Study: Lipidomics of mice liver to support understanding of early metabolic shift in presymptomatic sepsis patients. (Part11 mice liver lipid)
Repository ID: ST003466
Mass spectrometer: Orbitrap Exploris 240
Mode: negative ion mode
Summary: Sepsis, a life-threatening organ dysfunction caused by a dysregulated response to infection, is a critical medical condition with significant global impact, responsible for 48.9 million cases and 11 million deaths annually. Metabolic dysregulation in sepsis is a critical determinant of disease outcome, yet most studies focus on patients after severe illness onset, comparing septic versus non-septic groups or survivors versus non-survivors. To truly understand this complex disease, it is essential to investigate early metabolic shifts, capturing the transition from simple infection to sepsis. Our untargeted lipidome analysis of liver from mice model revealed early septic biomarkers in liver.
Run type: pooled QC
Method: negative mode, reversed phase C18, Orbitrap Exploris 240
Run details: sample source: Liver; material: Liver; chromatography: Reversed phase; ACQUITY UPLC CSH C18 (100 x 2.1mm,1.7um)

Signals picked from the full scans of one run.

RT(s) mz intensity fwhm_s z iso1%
656 1002.454 2.0e5 13 1 46
656 935.112 1.8e5 14 - -
657 210.950 1.2e6 39 - -
657 256.955 1.1e6 34 - -
657 493.242 7.9e5 20 - -
657 221.025 6.4e5 28 - -
657 924.594 3.6e5 13 1 62
657 346.018 3.5e5 17 - -
657 840.506 2.2e5 13 - -
658 818.591 2.9e5 16 - -
658 252.997 2.0e5 26 - -
658 228.960 1.6e5 35 - -
658 1071.167 1.3e6 10 1 98
658 1064.137 2.8e5 21 1 70
658 986.565 1.9e5 13 1 61
659 1139.154 5.5e5 14 1 92
659 1062.139 3.1e5 22 - -
659 1086.131 2.6e5 13 1 87
659 494.245 2.0e5 20 - -
660 750.544 5.4e5 12 1 44
660 1088.158 3.1e5 27 1 108
661 219.845 4.3e5 108 - -
662 774.544 7.7e5 12 1 49
662 1063.137 3.6e5 21 - -
662 341.049 3.3e5 149 - -
662 1061.138 3.1e5 22 - -
662 221.842 2.7e5 108 - -
662 1113.137 2.3e5 20 - -
663 769.557 2.4e5 15 - -
668 790.596 2.0e5 17 - -
669 1187.136 4.1e5 20 1 98
671 1198.031 2.3e5 12 1 78
673 804.553 2.7e5 12 1 52
674 868.607 3.2e5 13 1 51
678 1073.167 5.1e5 13 - -
678 1075.166 2.0e5 11 1 47
680 1071.168 5.5e5 12 1 97
680 1074.167 3.2e5 12 - -
682 1051.190 1.7e5 11 - -
682 1053.188 1.6e5 12 1 58
683 977.153 1.6e6 12 1 85
683 950.159 3.3e5 13 1 93
684 988.046 9.6e5 11 1 64
684 986.048 7.8e5 10 1 81
684 996.077 4.2e5 11 1 79
684 815.178 2.7e5 11 1 80
684 978.019 2.6e5 9 1 67
684 976.019 1.6e5 6 1 83
685 949.158 3.9e5 12 - -
685 861.183 3.3e5 11 1 80
695 893.155 1.9e5 13 1 83
696 780.555 3.8e5 15 1 53
701 1113.136 1.7e5 13 - -
702 844.607 4.9e5 14 1 55
702 1063.137 2.0e5 22 - -
702 1139.153 1.9e5 25 1 93
704 792.554 4.5e5 12 1 51
704 955.121 2.1e5 19 - -
706 1030.157 2.5e5 17 1 50
707 768.554 1.1e6 12 1 52
707 1187.136 2.2e5 15 1 91
708 1025.161 1.5e6 18 1 99
708 1028.160 9.1e5 18 1 58
708 954.122 2.5e5 18 - -
713 1231.192 2.1e5 13 - -
713 1115.212 1.6e5 13 - -
714 1116.212 1.9e5 13 1 103
714 882.622 1.8e5 13 - -
715 750.544 7.7e5 13 1 50
715 1232.189 2.2e5 12 1 82
719 1093.202 1.7e5 13 - -
720 1057.225 2.3e5 14 1 104
721 829.643 5.0e5 14 - -
721 1082.187 4.6e5 12 1 69
721 1024.179 1.9e5 13 - -
723 803.628 4.0e5 13 1 56
723 875.145 2.4e5 15 - -
723 1006.168 2.1e5 11 - -
723 966.196 7.7e5 13 - -
723 780.554 7.0e5 12 - -
723 1002.172 6.7e5 12 - -
723 1079.188 6.6e5 13 1 94
723 1028.183 6.6e5 7 1 92
723 1016.196 3.4e5 12 1 52
723 1100.176 3.2e5 11 1 90
723 830.646 2.6e5 13 - -
724 1127.169 9.8e5 13 1 94
724 893.155 5.8e5 12 1 89
724 1100.088 5.6e5 5 1 89
724 1110.120 5.0e5 3 1 90
724 968.192 4.1e5 15 1 60
724 830.591 3.7e5 3 1 44
724 1138.064 3.6e5 11 1 84
724 1114.139 3.3e5 3 1 87
724 766.539 3.0e5 3 1 60
724 249.978 2.5e5 5 - -
724 876.145 2.2e5 15 - -
724 1090.060 2.1e5 9 - -
724 1125.170 2.0e5 3 1 85
724 239.949 1.8e5 4 - -
